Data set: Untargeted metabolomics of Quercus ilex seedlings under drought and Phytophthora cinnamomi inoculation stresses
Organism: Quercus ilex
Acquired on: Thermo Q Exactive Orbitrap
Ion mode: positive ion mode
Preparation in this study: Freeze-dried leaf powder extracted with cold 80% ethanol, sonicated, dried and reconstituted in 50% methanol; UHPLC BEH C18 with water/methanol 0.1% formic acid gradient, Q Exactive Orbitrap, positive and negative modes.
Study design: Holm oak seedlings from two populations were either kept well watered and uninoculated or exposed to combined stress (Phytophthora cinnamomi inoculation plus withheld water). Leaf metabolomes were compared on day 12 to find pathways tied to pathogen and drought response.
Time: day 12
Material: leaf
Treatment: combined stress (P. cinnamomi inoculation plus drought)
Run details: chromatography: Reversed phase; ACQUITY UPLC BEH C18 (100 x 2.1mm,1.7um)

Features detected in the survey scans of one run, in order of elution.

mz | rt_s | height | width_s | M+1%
204.1592 | 244 | 5.3e6 | 2 | 11
151.1115 | 244 | 4.1e6 | 3 | 11
193.0859 | 244 | 3.4e6 | 3 | 13
232.1904 | 244 | 3.1e6 | 3 | 13
395.1307 | 244 | 3.1e6 | 3 | 16
358.1126 | 244 | 2.9e6 | 2 | 16
434.1651 | 244 | 2.8e6 | 3 | 20
107.0853 | 244 | 1.7e6 | 6 | 10
649.2119 | 244 | 1.6e6 | 3 | 33
399.1279 | 244 | 1.5e6 | 3 | 19
133.1010 | 244 | 1.4e6 | 3 | -
439.1206 | 244 | 8.1e6 | 3 | 20
209.0807 | 244 | 2.3e6 | 3 | 12
123.1166 | 244 | 1.7e6 | 4 | 9
107.0489 | 244 | 1.4e6 | 3 | -
361.1467 | 245 | 3.4e6 | 5 | 14
134.9963 | 245 | 4.1e6 | 3 | -
206.0785 | 246 | 2.4e6 | 2 | 10
184.0966 | 246 | 4.9e6 | 3 | 10
166.0860 | 246 | 1.8e6 | 3 | -
225.1231 | 246 | 3.9e6 | 3 | 11
731.1599 | 246 | 3.3e6 | 3 | 43
275.0911 | 246 | 2.1e6 | 3 | 16
279.1200 | 247 | 1.6e6 | 3 | 16
349.0913 | 247 | 1.7e6 | 3 | 18
221.1169 | 247 | 1.5e6 | 3 | 14
386.1594 | 247 | 1.1e7 | 3 | 40
165.0908 | 247 | 3.1e6 | 4 | 11
360.1438 | 248 | 1.1e7 | 2 | -
225.1094 | 248 | 1.6e6 | 3 | -
319.1497 | 248 | 5.7e6 | 2 | 14
501.1572 | 248 | 5.0e6 | 3 | 21
140.0704 | 248 | 3.4e6 | 3 | 8
347.1808 | 248 | 2.8e6 | 3 | 15
496.2018 | 248 | 2.3e6 | 3 | 22
449.1624 | 248 | 2.1e6 | 3 | 23
127.0752 | 248 | 2.1e6 | 3 | -
284.1126 | 248 | 1.9e6 | 3 | 12
182.0809 | 248 | 4.4e6 | 3 | 12
479.1731 | 248 | 1.8e6 | 3 | 20
398.2017 | 249 | 1.2e7 | 3 | 18
426.2328 | 249 | 1.8e6 | 3 | 24
481.1673 | 249 | 4.7e6 | 2 | 23
156.1017 | 249 | 3.8e6 | 3 | 8
476.2120 | 249 | 2.3e6 | 2 | 23
197.0807 | 249 | 9.2e6 | 3 | 11
219.0625 | 249 | 3.8e6 | 3 | 9
375.1257 | 250 | 7.2e6 | 3 | 16
325.1253 | 250 | 3.6e6 | 2 | 13
431.1518 | 250 | 2.1e6 | 2 | 17
134.9963 | 250 | 4.3e6 | 8 | -
340.1962 | 250 | 1.7e6 | 3 | 17
312.1649 | 251 | 4.8e6 | 3 | 13
265.1043 | 251 | 5.7e6 | 3 | 12
243.1225 | 251 | 3.2e6 | 3 | 15
419.1155 | 251 | 2.5e6 | 2 | 16
183.1015 | 251 | 1.6e6 | 5 | 10
107.0490 | 252 | 5.8e6 | 3 | 8
365.0992 | 252 | 2.9e6 | 2 | 18
271.0597 | 252 | 1.6e6 | 3 | 17
385.2804 | 252 | 5.6e6 | 2 | 19
601.1308 | 252 | 4.9e6 | 2 | 31
387.1281 | 252 | 2.2e6 | 3 | 18
408.1259 | 252 | 1.7e6 | 3 | 20
577.1334 | 252 | 1.4e6 | 4 | 42
339.2751 | 252 | 1.9e6 | 2 | 19
213.1120 | 252 | 1.7e6 | 4 | 10
409.1600 | 253 | 1.0e7 | 2 | 22
372.1437 | 253 | 4.5e6 | 4 | 24
385.1464 | 253 | 4.4e6 | 3 | 16
405.1362 | 253 | 4.3e6 | 3 | 15
380.1910 | 253 | 1.4e6 | 3 | 16
403.1018 | 253 | 2.9e6 | 3 | 22
227.1249 | 253 | 2.1e6 | 3 | 11
359.1695 | 254 | 3.2e6 | 3 | 20
531.2041 | 254 | 1.6e6 | 3 | 22
519.2042 | 254 | 2.6e6 | 4 | 22
560.2331 | 254 | 2.3e6 | 2 | 29
504.2280 | 254 | 2.1e6 | 3 | 21
367.1019 | 254 | 1.4e6 | 2 | 16
565.1885 | 254 | 1.3e7 | 3 | 28
363.1434 | 254 | 1.0e7 | 2 | 20
163.0751 | 254 | 8.8e6 | 3 | 10
487.2015 | 254 | 5.3e6 | 3 | 20
131.0490 | 254 | 4.9e6 | 3 | 10
381.1532 | 254 | 1.7e6 | 2 | 18
346.1279 | 254 | 1.4e6 | 2 | 27
237.0730 | 255 | 2.7e6 | 2 | 12
393.1534 | 255 | 1.9e6 | 3 | 22
193.0862 | 255 | 1.9e6 | 2 | -
595.1988 | 255 | 1.7e6 | 2 | 27
449.1623 | 256 | 2.3e6 | 3 | 20
497.1622 | 256 | 1.9e6 | 3 | 21
331.1359 | 256 | 8.8e6 | 3 | 15
227.0911 | 256 | 2.0e6 | 3 | 11
326.1805 | 256 | 1.9e6 | 2 | 15
354.2117 | 256 | 1.6e6 | 2 | 18
245.1016 | 256 | 1.5e6 | 3 | -
387.1281 | 256 | 5.3e6 | 2 | 17
409.1099 | 256 | 3.9e6 | 2 | 19
404.1545 | 256 | 2.5e6 | 2 | 18
521.1833 | 257 | 5.1e6 | 3 | 21
313.0678 | 257 | 3.3e6 | 3 | 16
193.0829 | 257 | 2.5e6 | 2 | 10
425.1412 | 257 | 1.4e6 | 2 | 21
481.1674 | 257 | 7.1e6 | 3 | 22
134.9963 | 257 | 4.4e6 | 6 | -
317.1204 | 257 | 4.3e6 | 3 | 13
171.0987 | 257 | 2.6e6 | 3 | 9
387.1621 | 257 | 8.1e6 | 3 | 17
209.1534 | 257 | 6.0e6 | 4 | 15
476.2120 | 257 | 2.7e6 | 3 | 22
263.1023 | 257 | 2.3e6 | 3 | 13
391.1570 | 257 | 1.5e6 | 3 | 18
453.1362 | 257 | 1.5e6 | 4 | 22
267.1563 | 257 | 1.4e6 | 3 | 16
223.0938 | 258 | 7.0e6 | 3 | 11
185.1171 | 258 | 3.7e6 | 3 | 11
225.1482 | 258 | 2.0e6 | 5 | 15
493.1677 | 258 | 1.4e6 | 3 | 27
199.0599 | 258 | 5.1e6 | 3 | 10
91.0388 | 258 | 1.9e6 | 168 | -
213.0755 | 258 | 1.4e6 | 3 | -
439.1229 | 259 | 5.6e6 | 2 | 20
461.1048 | 259 | 1.6e6 | 2 | 20
370.1704 | 259 | 8.2e6 | 3 | 13
145.0857 | 259 | 2.5e6 | 4 | 7
349.1488 | 259 | 2.0e6 | 3 | 18
366.2359 | 259 | 1.6e6 | 2 | 20
565.1885 | 259 | 6.2e6 | 2 | 29
363.1434 | 259 | 5.0e6 | 2 | 21
335.1332 | 259 | 3.3e6 | 5 | 15
131.0490 | 259 | 2.3e6 | 3 | 10
211.0964 | 260 | 1.6e6 | 5 | -
199.0963 | 260 | 3.8e6 | 3 | 11
489.1935 | 260 | 3.1e6 | 3 | 24
271.0597 | 260 | 2.9e6 | 3 | 18
473.1047 | 260 | 2.4e6 | 3 | 27
221.0780 | 260 | 2.4e6 | 2 | 10
289.0704 | 260 | 1.3e7 | 3 | 16
471.0188 | 260 | 2.8e6 | 3 | 21
209.1145 | 261 | 9.1e6 | 5 | 11
499.1779 | 261 | 3.8e6 | 3 | 22
151.1115 | 261 | 2.1e6 | 7 | 13
197.0807 | 261 | 1.7e6 | 3 | -
426.2327 | 261 | 1.7e6 | 2 | -
133.1009 | 261 | 1.4e6 | 6 | 13
398.2016 | 261 | 1.3e7 | 3 | 19
222.0758 | 261 | 9.9e6 | 3 | 11
457.1909 | 261 | 7.8e6 | 2 | 19
474.2175 | 261 | 6.2e6 | 2 | 21
406.1102 | 261 | 5.1e6 | 3 | 18
219.1224 | 261 | 4.7e6 | 3 | 11
439.1804 | 261 | 2.7e6 | 2 | 20
339.1658 | 261 | 2.0e6 | 3 | 16
248.0725 | 261 | 1.8e6 | 3 | 16
502.2486 | 261 | 1.4e6 | 2 | 26
183.1013 | 261 | 1.8e6 | 4 | -
511.1778 | 262 | 9.4e6 | 3 | 25
506.2225 | 262 | 3.8e6 | 2 | 24
449.1622 | 262 | 9.4e6 | 3 | 18
193.1221 | 262 | 5.0e6 | 3 | 12
223.1325 | 262 | 4.0e6 | 3 | 16
205.1220 | 262 | 3.7e6 | 3 | 15
153.1271 | 262 | 2.9e6 | 3 | 11
263.1250 | 262 | 2.0e6 | 3 | 12
211.1299 | 262 | 1.5e6 | 2 | -
344.2274 | 262 | 1.4e6 | 4 | -
347.1307 | 263 | 7.1e6 | 3 | 15
227.1249 | 263 | 5.2e6 | 2 | 11
187.1325 | 263 | 2.2e6 | 3 | 11
349.1828 | 263 | 2.1e6 | 4 | 16
127.0751 | 263 | 1.9e6 | 3 | -
201.0520 | 263 | 1.1e7 | 3 | 10
179.0699 | 263 | 4.4e6 | 3 | 10
198.1122 | 263 | 4.2e6 | 3 | 11
342.1753 | 263 | 3.0e6 | 2 | 14
181.0857 | 263 | 2.0e6 | 8 | 11
165.0907 | 263 | 6.1e6 | 3 | 12
387.1619 | 263 | 2.2e6 | 3 | 21
437.1433 | 263 | 1.7e6 | 3 | 21
119.0853 | 263 | 1.7e6 | 4 | -
153.0543 | 264 | 6.2e6 | 3 | 8
275.0909 | 264 | 5.0e6 | 2 | 15
134.9962 | 264 | 4.2e6 | 3 | -
257.1379 | 264 | 3.2e6 | 3 | 13
493.1595 | 264 | 2.1e6 | 3 | 30
102.9700 | 264 | 1.6e6 | 86 | -
441.1724 | 264 | 1.1e7 | 3 | 20
125.0387 | 264 | 3.1e6 | 93 | -
521.1832 | 265 | 1.1e7 | 3 | 20
470.3692 | 265 | 2.8e6 | 3 | 25
227.0910 | 265 | 1.1e7 | 3 | 12
249.0729 | 265 | 5.2e6 | 2 | 12
169.0856 | 265 | 4.3e6 | 3 | 11
201.1118 | 265 | 2.9e6 | 3 | 11
322.1732 | 266 | 2.5e6 | 3 | 16
375.1618 | 266 | 1.6e6 | 3 | -
265.1405 | 266 | 1.6e6 | 3 | 13
385.1462 | 266 | 3.2e6 | 3 | 18
309.1415 | 266 | 2.1e6 | 2 | 15
373.1826 | 266 | 1.4e6 | 3 | 19
329.1202 | 267 | 7.9e6 | 3 | 13
289.1277 | 267 | 6.1e6 | 3 | 15
233.0780 | 267 | 5.7e6 | 3 | 12
133.0645 | 267 | 3.4e6 | 3 | 9
107.0489 | 267 | 3.2e6 | 3 | 10
211.0961 | 267 | 2.1e6 | 3 | 11
323.1096 | 267 | 2.0e6 | 2 | 14
251.0885 | 267 | 1.4e6 | 2 | -
307.1383 | 267 | 5.9e6 | 3 | 13
175.0750 | 267 | 4.2e6 | 3 | 11
258.1332 | 267 | 2.1e6 | 3 | 13
263.0886 | 267 | 2.0e6 | 3 | 12
225.1092 | 267 | 3.6e6 | 3 | 11
171.1013 | 267 | 2.9e6 | 3 | 10
137.0595 | 268 | 7.7e6 | 4 | 9
499.1777 | 268 | 4.2e6 | 4 | 25
237.1092 | 268 | 1.9e6 | 3 | 12
438.1023 | 268 | 1.5e6 | 2 | 19
147.0438 | 268 | 2.8e6 | 4 | 11
293.1467 | 268 | 2.0e6 | 5 | 15
379.1358 | 268 | 1.3e7 | 3 | 19
425.1411 | 268 | 7.4e6 | 3 | 20
155.1064 | 268 | 5.1e6 | 3 | 10
506.2225 | 268 | 1.7e6 | 4 | 23
402.2116 | 268 | 1.5e6 | 3 | 20
679.2010 | 268 | 1.5e6 | 2 | 45
420.1857 | 268 | 1.5e6 | 3 | 23
374.1803 | 269 | 6.2e6 | 2 | 20
295.0784 | 269 | 2.4e6 | 3 | 14
503.2090 | 269 | 4.1e6 | 3 | 23
227.1249 | 269 | 3.8e6 | 3 | 10
195.1015 | 269 | 2.5e6 | 3 | 14
511.1777 | 269 | 4.3e6 | 4 | -
169.0493 | 269 | 2.0e6 | 3 | -
346.1492 | 270 | 9.1e6 | 3 | 17
173.0285 | 270 | 5.0e6 | 92 | -
495.1827 | 270 | 3.6e6 | 3 | 26
515.1863 | 270 | 3.5e6 | 2 | 23
167.0674 | 270 | 1.6e6 | 3 | -
490.2275 | 270 | 1.6e6 | 2 | 23
211.1301 | 270 | 4.2e6 | 3 | 10
371.1667 | 270 | 3.4e6 | 4 | 19
427.1932 | 270 | 3.2e6 | 2 | 21
243.1587 | 270 | 1.4e6 | 2 | -
405.1361 | 271 | 1.6e6 | 3 | 15
505.2249 | 271 | 1.4e6 | 3 | -
325.1389 | 271 | 1.7e6 | 3 | 17
211.0935 | 271 | 2.1e6 | 3 | 8
387.1619 | 271 | 2.1e6 | 3 | 18
219.1012 | 271 | 1.7e6 | 3 | 14
398.2015 | 272 | 2.1e6 | 3 | 17
579.2039 | 272 | 1.5e6 | 3 | 32
370.1703 | 272 | 4.1e6 | 3 | -
565.1884 | 272 | 3.7e6 | 3 | 29
335.1331 | 272 | 3.4e6 | 3 | 17
363.1433 | 272 | 3.1e6 | 3 | 22
249.1118 | 272 | 2.5e6 | 3 | 14
145.0857 | 272 | 2.5e6 | 4 | 9
349.1488 | 272 | 2.0e6 | 3 | 18
391.1381 | 272 | 2.2e6 | 3 | 20
293.0992 | 273 | 1.8e6 | 2 | -
471.2066 | 273 | 8.0e6 | 3 | 21
197.1171 | 273 | 4.9e6 | 3 | 12
408.1283 | 273 | 1.6e6 | 2 | -
271.1171 | 273 | 1.5e6 | 3 | -
155.0675 | 273 | 1.5e6 | 3 | -
167.1064 | 273 | 3.2e6 | 4 | 12
389.1776 | 273 | 2.1e6 | 5 | 17
121.1010 | 273 | 1.7e6 | 3 | -
521.1833 | 274 | 4.3e6 | 3 | 22
563.1540 | 274 | 2.1e6 | 3 | 29
185.1170 | 274 | 1.8e6 | 3 | 12
207.0987 | 274 | 1.4e6 | 3 | -
134.9962 | 275 | 4.6e6 | 21 | -
545.1829 | 275 | 2.2e6 | 2 | 24
153.1271 | 275 | 7.1e6 | 3 | 10
211.1302 | 275 | 6.7e6 | 2 | 10
362.2408 | 275 | 1.9e6 | 3 | 17
449.1622 | 276 | 3.3e6 | 4 | 19
219.1013 | 276 | 8.0e6 | 3 | 14
469.1673 | 276 | 6.6e6 | 2 | 22
549.1936 | 276 | 6.2e6 | 5 | 27
225.1092 | 276 | 3.2e6 | 3 | 10
427.1566 | 276 | 2.7e6 | 2 | 19
187.1326 | 276 | 7.8e6 | 2 | 10
523.1990 | 276 | 5.4e6 | 3 | 24
371.1670 | 276 | 4.5e6 | 3 | 18
347.1484 | 276 | 2.8e6 | 3 | 18
171.1013 | 276 | 2.1e6 | 3 | 12
250.2009 | 276 | 2.0e6 | 2 | 11
203.1275 | 276 | 1.4e6 | 3 | -
266.1569 | 277 | 1.7e6 | 4 | -
302.1958 | 278 | 6.1e6 | 3 | 16
535.2508 | 278 | 3.4e6 | 2 | 29
183.1013 | 278 | 2.6e6 | 3 | 10
274.1645 | 278 | 2.1e6 | 2 | 12
133.0645 | 278 | 2.0e6 | 3 | 9
123.0438 | 278 | 1.1e7 | 3 | 8
165.0908 | 278 | 1.1e7 | 3 | 12
137.0595 | 278 | 5.7e6 | 3 | 8
226.1434 | 278 | 1.5e6 | 3 | -
459.1980 | 278 | 1.4e6 | 2 | 21
203.0676 | 278 | 6.7e6 | 3 | 12
181.0856 | 278 | 4.4e6 | 3 | 12
105.0697 | 278 | 1.4e6 | 7 | -
213.1118 | 279 | 5.5e6 | 3 | 13
204.1591 | 279 | 3.1e6 | 3 | 10
407.2621 | 279 | 2.2e6 | 3 | 18
258.1696 | 279 | 1.8e6 | 3 | 13
215.1249 | 279 | 1.6e6 | 3 | -
151.1115 | 279 | 1.3e7 | 3 | 12
169.1220 | 279 | 7.4e6 | 3 | 11
133.1009 | 279 | 5.0e6 | 3 | 12
235.0936 | 279 | 2.2e6 | 3 | 11
126.0911 | 280 | 4.0e6 | 3 | 6
505.1881 | 280 | 3.5e6 | 3 | 21
267.1562 | 280 | 3.3e6 | 2 | 13
467.1516 | 280 | 2.5e6 | 3 | 25
449.1621 | 280 | 2.5e6 | 3 | -
565.1886 | 280 | 7.2e6 | 3 | 28
277.1042 | 280 | 2.4e6 | 2 | 13
250.2008 | 280 | 2.0e6 | 2 | -
223.0936 | 280 | 1.7e6 | 3 | -
363.1432 | 280 | 7.5e6 | 2 | 20
560.2332 | 280 | 2.0e6 | 3 | 23
367.2696 | 280 | 1.4e6 | 3 | 23
163.0750 | 280 | 1.1e7 | 5 | 11
131.0489 | 280 | 7.2e6 | 3 | 9
503.2090 | 280 | 6.3e6 | 3 | 26
135.1165 | 280 | 3.9e6 | 3 | 10
161.1322 | 280 | 3.1e6 | 3 | 13
163.1114 | 280 | 2.9e6 | 3 | 11
369.1901 | 280 | 2.5e6 | 5 | -
394.2306 | 280 | 2.2e6 | 3 | 24
119.0853 | 280 | 2.0e6 | 5 | -
123.0801 | 280 | 1.9e6 | 3 | -
95.0853 | 280 | 1.6e6 | 3 | -
795.3762 | 280 | 1.5e6 | 2 | 39
183.0649 | 281 | 1.1e7 | 3 | 10
563.1726 | 281 | 8.3e6 | 4 | 28
149.0958 | 281 | 5.8e6 | 3 | 10
393.2088 | 281 | 2.3e6 | 3 | 17
331.1170 | 281 | 2.0e6 | 3 | 21
362.1225 | 281 | 1.9e6 | 3 | 22
388.2533 | 281 | 1.6e6 | 3 | -
558.2174 | 281 | 1.4e6 | 5 | 34
129.0543 | 281 | 3.4e6 | 20 | -
295.1148 | 281 | 2.6e6 | 2 | 14
167.1063 | 281 | 1.3e7 | 3 | 11
107.0853 | 281 | 4.8e6 | 5 | 9
121.1009 | 281 | 4.5e6 | 4 | -
273.1328 | 281 | 2.4e6 | 3 | 15
125.0958 | 281 | 2.2e6 | 3 | -
139.1115 | 281 | 2.0e6 | 3 | -
195.0986 | 281 | 1.8e6 | 2 | -
155.1063 | 281 | 1.5e6 | 3 | -
87.0803 | 282 | 6.3e6 | 165 | -
248.1852 | 282 | 5.0e6 | 3 | 11
231.0647 | 282 | 3.2e6 | 3 | 16
377.1449 | 282 | 1.7e6 | 2 | 20
147.0437 | 282 | 6.2e6 | 3 | 9
265.1428 | 282 | 4.9e6 | 3 | 16
199.0963 | 282 | 1.8e6 | 3 | -
373.1471 | 282 | 1.4e6 | 5 | 18
287.1484 | 283 | 1.3e7 | 3 | 15
165.0543 | 283 | 9.0e6 | 3 | 11
549.1933 | 283 | 8.0e6 | 4 | 25
213.0773 | 283 | 3.1e6 | 3 | 24
213.1117 | 283 | 2.8e6 | 3 | 12
466.2274 | 283 | 2.6e6 | 2 | 20
356.2536 | 283 | 1.8e6 | 3 | 23
317.1378 | 283 | 1.7e6 | 3 | 22
410.2617 | 283 | 1.7e6 | 4 | 23
191.1426 | 283 | 1.6e6 | 6 | -
193.0492 | 283 | 1.6e6 | 3 | -
340.1384 | 283 | 1.5e6 | 3 | -
222.0826 | 283 | 1.4e6 | 3 | 25
329.1200 | 283 | 8.1e6 | 3 | 12
153.1271 | 283 | 7.5e6 | 3 | 12
123.1165 | 283 | 7.2e6 | 3 | 10
307.1382 | 283 | 5.9e6 | 3 | 14
211.1299 | 283 | 5.4e6 | 3 | 12
239.1637 | 283 | 5.2e6 | 3 | 15
432.2584 | 283 | 4.8e6 | 3 | 26
147.1165 | 283 | 4.0e6 | 3 | 14
440.1120 | 283 | 2.9e6 | 3 | 21
145.1009 | 283 | 2.8e6 | 3 | 12
171.1164 | 283 | 2.2e6 | 3 | 14
406.1742 | 283 | 2.1e6 | 2 | 57
289.1277 | 283 | 2.0e6 | 3 | -
633.1075 | 283 | 1.4e6 | 3 | 33
178.0859 | 283 | 1.4e6 | 3 | -
404.2271 | 283 | 8.9e6 | 3 | 21
449.1620 | 283 | 7.9e6 | 2 | 19
465.0655 | 283 | 3.9e6 | 3 | 20
205.0830 | 283 | 1.7e6 | 3 | -
303.0130 | 284 | 1.0e7 | 3 | 17
203.1274 | 284 | 2.0e6 | 3 | -
